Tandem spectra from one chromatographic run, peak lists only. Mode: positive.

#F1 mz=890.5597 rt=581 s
strong (>30%): 822.6033 823.6079 226.9493
medium (5-30%): 844.5997 824.6159 887.5078 846.5607 235.9893 608.8860 855.7867 211.1488 378.8910 685.6042 466.5314 302.2944 819.5985 184.0741 468.2230 472.9019 486.9015 362.0984 667.8418

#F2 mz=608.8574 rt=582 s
strong (>30%): 200.9526
medium (5-30%): 336.9227 446.8966 265.9524 543.4155 545.0219 177.1087 226.9497 365.1572 404.9112 339.1424 576.3900 203.0271 474.3883 606.4282 293.1434 564.3651 337.9414 464.2480 574.8430 201.9643 243.9367

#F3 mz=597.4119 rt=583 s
strong (>30%): 336.9276 226.9519 595.6411 109.0985 273.1509 562.8535 178.1645 485.3528 592.2121 153.0876 200.9528 240.1872 481.3624 158.9654 311.1895 574.4521 595.3643 362.9323 445.3584 501.3586 216.9342 529.4772

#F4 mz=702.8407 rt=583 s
strong (>30%): 226.9492
medium (5-30%): 362.9291 294.9356 700.4743 641.4174 146.9830 430.9154 158.9617 642.4258 483.3074 393.2890 353.1753 266.0373 550.4811 162.0501 424.3604 229.7487 520.5056 228.9650 363.9225 413.1853 352.8911

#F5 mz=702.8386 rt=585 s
strong (>30%): 226.9494
medium (5-30%): 362.9242 158.9597 294.9345 430.9168 642.4167 146.9789 184.0735 228.9540 495.4444 700.5008 159.9716 227.9518 363.9334 202.0866 463.9047 297.9192 266.1895 481.3312 572.3640 200.9459 431.9165

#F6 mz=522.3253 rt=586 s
strong (>30%): 226.9577 520.3031 481.3680 393.3084 337.9230 520.4075 159.0040 507.2755 520.5165 336.9323 479.2597 384.1894 158.9589 385.1535 409.2905 195.0980 462.3160 238.0697 425.3404 519.2550 361.2278 365.1685

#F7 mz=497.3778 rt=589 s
strong (>30%): 158.9632 226.9508
medium (5-30%): 494.5803 90.9769 228.9589 227.9450 344.2557 443.0970 230.9233 495.8433 306.3284 451.3797 182.8945 311.2874 404.1890 369.1687 440.2821 217.0307 96.9945 298.9059 353.1187 360.3205

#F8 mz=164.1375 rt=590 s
strong (>30%): 135.1036 134.0958 120.0792 136.1075 148.1142 121.0902
medium (5-30%): 149.1164 164.1408 136.1275 130.0711 146.0977 132.0830 150.1255 62.0173 106.0603 119.0808 109.0738 162.1290 137.1045 153.0757 108.0825 137.1488

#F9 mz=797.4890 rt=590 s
strong (>30%): 184.0735 226.9498
medium (5-30%): 795.5464 362.9158 659.5021 366.9173 336.9245 472.9040 124.9988 158.9646 731.5082 612.0298 173.2242 621.5045 403.0508 409.3319 511.9203 624.5147 258.1221 739.5082 243.1485 608.8779

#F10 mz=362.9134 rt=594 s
strong (>30%): 158.9632 226.9516 90.9795
medium (5-30%): 277.0919 137.0924 232.0588 225.0099 157.1075 325.1033 246.2234 230.0564 102.9494 231.2077 359.3314

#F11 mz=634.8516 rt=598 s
strong (>30%): 226.9501
medium (5-30%): 158.9619 362.9283 294.9359 291.3102 598.3893 184.0756 172.0551 592.8474 613.5170
weak (<5%): 347.2836 228.9596 383.9054 416.3310 465.3344

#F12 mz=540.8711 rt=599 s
strong (>30%): 200.9515 226.9541
medium (5-30%): 310.9196 129.9901 274.1553 243.9403 201.9558 399.9002 485.3468 159.9669 539.2445 339.1503 268.9377 356.7790 492.5396 272.3033 320.8515 158.9767 198.9955 407.2485 277.0694 499.8586

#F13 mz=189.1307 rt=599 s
strong (>30%): 134.0960 149.1203
medium (5-30%): 148.1091 161.1042 174.1104 160.0979 135.0961 173.1192 146.1096 158.0972 159.1022 172.1021 150.1277 118.0643 175.1308 106.9022 108.9074 118.9656 146.0807

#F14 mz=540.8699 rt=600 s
strong (>30%): 200.9532
medium (5-30%): 135.0045 226.9525 203.9986 483.3520 197.9722 255.1347 538.3927 129.9893 90.9722 289.2285 486.8367 497.2682 317.2401 284.1839 265.9534 383.8978 201.9469 538.5822 323.1587 447.3984 348.2785

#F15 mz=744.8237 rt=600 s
strong (>30%): 472.9031 404.9123 540.8900 336.9243
medium (5-30%): 226.9506 474.9314 541.8928 469.9274 402.9388 268.9477 540.0585 90.9760 430.9163 120.9886 337.0245 341.0737 530.5044 218.9176 174.9387 544.8652 341.3016 200.9487

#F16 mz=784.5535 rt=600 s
strong (>30%): 184.0712 226.9478 725.5224 158.9650 447.9004 601.5002 228.2025 727.5080
medium (5-30%): 723.4862 200.9604 362.9228 726.5109 401.9526 227.2016 488.9115 306.9217 242.9281 311.9348 132.9856 275.2374 781.6010 406.9556

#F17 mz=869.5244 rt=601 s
strong (>30%): 801.5701 226.9516 802.5696
medium (5-30%): 834.5250 464.9001 784.5879 472.8872 185.0838 803.5675 496.3268 514.8882 449.3528 498.8969 597.4005 454.2216 354.8976 370.0145 702.8556 866.5758 502.8881 867.5831 413.2701

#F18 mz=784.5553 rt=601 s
strong (>30%): 226.9497 184.0717 725.5071 146.9791 782.5502 239.9620 378.9078 227.1917 336.9280 379.9184 726.5187
medium (5-30%): 243.9411 447.9027 446.8971 624.8712 200.9511 377.2542 444.9215 451.2448 724.4935 677.4267 158.9662

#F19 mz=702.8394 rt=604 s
strong (>30%): 363.0062 431.0113 227.0032 295.0053
medium (5-30%): 499.0199 432.0097 158.9963 201.0022 431.0688 364.0161 163.1120 365.0155 242.9764 432.1962 271.2192 227.9968 572.0845 566.9960 352.9820 444.2961 568.0289 632.5779

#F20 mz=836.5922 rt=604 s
strong (>30%): 431.0099 226.9994 363.0082 294.9981
medium (5-30%): 499.0146 818.7814 432.0154 158.9930 834.8028 500.0154 274.3191 584.4810 394.3811 695.6264 533.5019 309.0130 383.9799 409.1698 486.3486 585.6605 124.1115 570.9901

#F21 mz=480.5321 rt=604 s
strong (>30%): 194.1481 190.1284 215.0670 130.0207 162.9824 345.2763 417.3795 373.2601 476.3618 385.7371 452.4766 158.9999 391.4064
medium (5-30%): 480.5326

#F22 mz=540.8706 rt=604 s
strong (>30%): 200.9973
medium (5-30%): 158.9965 227.0019 130.0185 291.9433 371.3130 245.0284 135.0316 266.0233 201.9967 131.0007 537.5829 218.9667 247.9783 337.0013 201.1603 243.9888
weak (<5%): 538.7095 537.0477 264.9881 295.2240 350.1718

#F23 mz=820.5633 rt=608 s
strong (>30%): 184.0739 226.9493 90.9793 362.9461 818.5972 397.2243 156.0960 221.0802 475.8965 803.6191 265.9584 430.8966 472.9012 760.5411 636.5143 673.8810 447.9013 757.5794 190.9226 570.8544 605.9902 468.2430

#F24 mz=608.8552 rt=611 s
strong (>30%): 200.9509 336.9285
medium (5-30%): 265.9626 226.9507 606.3911 406.9496 404.9140 472.3620 430.9144 265.9983 270.9782 268.9547 158.9715 150.1271 268.9339 311.9306 334.9590 337.9383 605.4584 443.9062 607.3109 349.1734

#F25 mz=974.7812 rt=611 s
strong (>30%): 430.9100 226.9515 566.8865
medium (5-30%): 488.8841 498.9013 634.8842 839.0615 472.9177 565.9502 362.9265 650.8356 363.9265 431.8545 727.2227 490.8663 509.2050 634.8491 158.9640 676.8260 788.5564 294.9351 609.3970

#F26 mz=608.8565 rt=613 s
strong (>30%): 200.9503
medium (5-30%): 226.9478 336.9322 265.9601 287.1996 159.9686 343.2437 197.9767 268.9428 337.9219 539.4358 606.3771 158.9616 408.1826 289.9041 129.9818 268.0526 378.9039 404.9134 606.8820 157.1195 413.1917

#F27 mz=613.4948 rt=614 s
strong (>30%): 595.4970 158.9614 223.1481 580.8947 591.3596 478.7762 283.2647 362.9244 475.4421 517.4155
medium (5-30%): 280.9016 430.8086 475.4030 200.9478 320.8509 407.1031 573.3884 343.1490 611.3818 274.9165 530.3793 597.4975

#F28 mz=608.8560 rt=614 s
strong (>30%): 200.9494 158.9651
medium (5-30%): 226.9467 336.9236 606.4646 337.9376 129.9864 197.9701 265.9754 606.4985 176.1169 200.9876 221.9694 262.8816 266.9793 375.9718 499.3461 283.2580 268.9568 132.9899 201.9522 160.9675

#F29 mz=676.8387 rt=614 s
strong (>30%): 336.9263 404.9120 226.9485 472.8997 469.9254
medium (5-30%): 265.9614 337.2794 615.8891 673.4192 227.2276 397.2810 515.8986 538.3934 270.9782 338.9664 337.9384 591.4390 611.4816 338.9188 406.9562 674.4616 107.9643

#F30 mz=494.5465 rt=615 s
strong (>30%): 226.9557 156.9444 111.1146 158.9665 109.0266 237.1424 325.2500 487.6790 492.3090 270.3159 243.2959 453.3226 358.1738 492.5297 294.9376 492.5404 467.1985 358.1419 179.0330 357.1313 391.2111 184.0769

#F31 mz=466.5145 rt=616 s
strong (>30%): 158.9628 457.8551 279.1495 267.1183 159.9656 242.2816 247.0884 352.9015 123.9383 176.0630 419.3362 237.1117
medium (5-30%): 227.9472 198.9548 263.1132 450.3571 329.2534 160.9286 463.4035 328.9609 226.9556 129.9857

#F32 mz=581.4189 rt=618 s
strong (>30%): 226.9476 158.9609 200.9479 239.9857 579.3444 175.9556 195.0978 393.2881 191.1044 545.0814 352.1467 250.1453 550.4332 579.4142 243.9830 211.0617 227.9628 239.1330 245.0815 475.4284 165.0708 242.9210

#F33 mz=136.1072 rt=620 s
strong (>30%): 121.0884 120.0800
medium (5-30%): 134.0963 122.0923 106.0651 103.0587 91.0532 107.0689
weak (<5%): 124.0770 108.0803 104.0510

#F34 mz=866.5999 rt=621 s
strong (>30%): 848.6390 488.4027 667.4752 201.0361 430.9082 174.9413 226.9502 692.8468 524.8171 185.0516 456.8559 668.4984 862.4789 158.9565 647.5355 864.6394 428.2892 524.4798 795.4184 436.2252 653.4335 806.5649

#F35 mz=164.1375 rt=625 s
strong (>30%): 135.1040 134.0959
medium (5-30%): 120.0781 149.1193 136.1063 148.1117 121.0874 107.0730 121.1086 131.0735 148.0764 153.0776 146.0967 106.0650 105.0683 117.0542 117.0735 57.9562 70.8860 130.0616 144.0812 95.0735

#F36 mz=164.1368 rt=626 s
strong (>30%): 135.1034 134.0948 148.1101 149.1195
medium (5-30%): 120.0789 121.0830 136.1096 150.1259 106.0665 147.0967 105.0537 146.0727 91.0514 94.0745 72.0668 146.0895 109.0502 131.0594 122.1002 103.0500

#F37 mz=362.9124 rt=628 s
strong (>30%): 158.9629 230.0555
medium (5-30%): 232.0606 90.9792 104.9678 226.9474 296.1067 107.0475 228.0309 361.2409 345.2256 361.1690 344.3055 348.2793 360.1561

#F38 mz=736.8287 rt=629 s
strong (>30%): 226.9502 200.9498 158.9627
medium (5-30%): 430.9097 242.9270 136.0850 310.9273 207.9907 362.9281 294.9394 494.5643 404.8967 498.8914 487.3307 559.9283 465.2079 507.0861 654.5352 572.8440 251.0840 390.3293 447.8847

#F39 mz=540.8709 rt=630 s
strong (>30%): 200.9503 226.9517
medium (5-30%): 197.9754 184.9845 309.1438 485.2407 312.2554 267.9635 502.4860 158.9638 268.0547 259.1563 164.1475 255.0494 265.9637 135.0021 294.9431 375.9504 129.9883 336.9229 501.2759 257.1068

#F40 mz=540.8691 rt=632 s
strong (>30%): 200.9522 158.9624 226.9520
medium (5-30%): 252.8864 300.3094 533.3191 174.9496 211.0514 129.9891 270.9894 157.1008 522.2366 197.9810 201.9624 369.1399 220.1388 509.3418 427.1667 236.0912 265.9618 539.2643 497.3757

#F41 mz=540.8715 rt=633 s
strong (>30%): 200.9496 226.9452 158.9651
medium (5-30%): 339.1757 222.1150 137.0600 264.9251 175.9507 201.9512 242.9309 539.1747 252.8760 187.1038 243.0891 229.9992 337.9343 198.9588 270.0679 537.6231 272.0469 265.9530 504.3712

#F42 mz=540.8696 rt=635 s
strong (>30%): 200.9516
medium (5-30%): 191.1103 132.9922 135.0011 509.3352 158.9624 239.9559 243.9412 472.2668 226.9540 475.3295 307.9539 268.9732 502.4954 182.8919 202.9591 362.9410 129.9845 252.8759 538.4722 339.1608 507.8182

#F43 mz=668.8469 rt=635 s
strong (>30%): 226.9511 430.9118 362.9250 294.9421
medium (5-30%): 465.8790 498.8951 253.2146 387.2578 356.0270 566.8738 394.8793 599.0945 665.4948 329.8900 431.8956 654.7864 174.9331 349.2032 472.9158 326.9110 420.9235 463.8709

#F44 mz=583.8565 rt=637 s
strong (>30%): 226.9502 243.9413 158.9639 165.0917
medium (5-30%): 478.2717 581.4578 185.0758 107.9674 129.9823 299.3055 480.3020 326.9292 310.1582 293.0891 362.9209 582.3210 175.0358 200.9484 317.2396 226.8739 298.2967 106.9474

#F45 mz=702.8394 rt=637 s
strong (>30%): 430.9138 362.9237 226.9516
medium (5-30%): 294.9416 498.8997 158.9584 566.8902 499.9149 431.9201 364.9306 500.9089 432.9073 92.9818 193.0881 432.3553 145.9580 699.5281 495.2016 659.3629 296.9415 566.9647 431.0776

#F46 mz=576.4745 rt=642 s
strong (>30%): 226.9530 447.3549 489.3456 573.5139 174.9513 236.9863 200.9545 371.1442 189.1206 243.1445 380.2011 457.8208 220.1288 239.9648 158.1243 378.9170 243.9489 294.9484 542.3207 530.4293 573.4303 259.0524

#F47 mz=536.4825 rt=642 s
strong (>30%): 262.2511
medium (5-30%): 280.2601 250.2510 129.9850 263.2550 281.2622 226.9489 256.2656 265.9606 251.2452 151.1092 298.9133
weak (<5%): 262.2848 200.9547 123.1186 489.3545 119.0889 117.0714 158.9603 334.9622 97.0983 500.4737

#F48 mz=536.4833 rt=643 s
strong (>30%): 262.2526
medium (5-30%): 263.2589 280.2643 133.1054 226.9537
weak (<5%): 265.9614 197.9781 250.2521 251.2558

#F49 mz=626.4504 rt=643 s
strong (>30%): 558.4833 559.4885 200.9494
medium (5-30%): 226.9516 560.4885 218.9115 216.9909 106.9478 581.4832 225.1128 226.8420 357.1525 284.9099 285.0174 362.2745 624.6469
weak (<5%): 285.9185 420.9052 623.5518 265.9542 453.9313 562.5068

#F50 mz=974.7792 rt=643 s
strong (>30%): 430.9168 498.9023 362.9262 226.9504 566.8980
medium (5-30%): 567.8917 634.8817 838.8367 770.8842 242.9288 215.1450 472.8878 235.0987 499.4022 701.4459 657.0171 267.9800 766.1881 770.8406 119.0072 815.4830 576.4838

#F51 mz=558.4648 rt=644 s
strong (>30%): 226.9526 540.4838 200.9514
medium (5-30%): 216.9218 238.9440 537.5196 555.4305 158.9874 284.9234 158.9637 521.0328 321.2664 298.9146 541.4803 320.8956 511.8203 555.5055 444.7350 516.7985 542.4540 539.5193 189.0097

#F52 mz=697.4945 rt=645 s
strong (>30%): 558.4832 559.4860 472.9249 362.9263 265.9601 579.3163 316.1255 164.0024 294.9264 355.0711 378.8932 414.1953
medium (5-30%): 286.9493 107.9670 390.1989 289.1380 311.2929 353.0836 420.8808 559.5703 129.9898 336.9334

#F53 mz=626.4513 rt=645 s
strong (>30%): 558.4875 559.4893
medium (5-30%): 226.9492 200.9519 216.9244 624.4120 265.9640 225.0759 265.0994 123.0378 215.0984 560.4907 285.9220 140.9626 352.8891 353.1770 200.9861 230.9278 158.9623 294.9349 337.1681 364.2015

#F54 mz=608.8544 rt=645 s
strong (>30%): 336.9264 200.9510 226.9503
medium (5-30%): 404.9156 270.9743 138.0596 446.9008 541.3792 362.9341 352.8929 300.8964 265.9658 350.4297 132.9884 158.9648 294.9396 472.9044 505.4245 405.9258 470.2863 447.9136 542.0694

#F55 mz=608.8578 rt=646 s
strong (>30%): 200.9502 336.9293 226.9511
medium (5-30%): 129.9862 265.9630 202.9590 487.8502 378.9179 362.9318 606.3936 197.9660 311.9268 524.3875 435.0860 593.1901 242.9243 145.9650 227.9510 286.2198 542.4785 183.1152 201.9537

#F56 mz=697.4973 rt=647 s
strong (>30%): 200.9484 226.9471 354.9003 218.9187 627.3370 485.2086 628.4092 333.2025 558.5016 638.8390 294.9457 430.9034 446.3000 488.8686 336.9621 421.2058 559.6621 633.5132 276.8772 137.0601 351.9536 362.2277

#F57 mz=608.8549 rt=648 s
strong (>30%): 336.9255 200.9515 265.9673 226.9514
medium (5-30%): 472.9035 404.9138 606.3850 311.9310 446.8678 228.9550 270.9944 605.4249 266.9635 268.9572 383.0986 362.9266 541.1223 606.8703 338.3627 269.9569 338.9221 255.2235

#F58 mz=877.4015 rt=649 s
strong (>30%): 809.4533 226.9513 430.9188 469.9172 362.9238 810.4486
medium (5-30%): 404.9186 466.9112 402.9385 498.8979 676.8839 231.0932 366.0863 363.1336 811.4608 663.6886 218.9234 715.8959 379.9111 200.9467 447.9019 673.8842

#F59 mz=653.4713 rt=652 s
strong (>30%): 226.9528 158.9632
medium (5-30%): 553.4935 336.9272 243.9411 420.8837 174.9967 197.0773 310.9262 206.2018 311.9249 328.9192 401.9489 266.9606 116.0534 353.1873 498.8852 200.9533 329.0420 270.2712 245.9450 477.3766

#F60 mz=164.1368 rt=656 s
strong (>30%): 135.1023 134.0957 136.1113 120.0812
medium (5-30%): 148.1103 149.1194 121.0881 137.1110 162.1292 150.1234 133.0816 109.0817 117.0594 149.1535 145.0790 132.0825 94.0632 151.0994 103.0523 122.0983 107.0707 149.8933

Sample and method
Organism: Acropora yongei
MS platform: maXis
Sample: extract: 70% methanol; method: C18 UPLC, positive ESI, maXis Q-TOF; material: coral tissue extract
Study: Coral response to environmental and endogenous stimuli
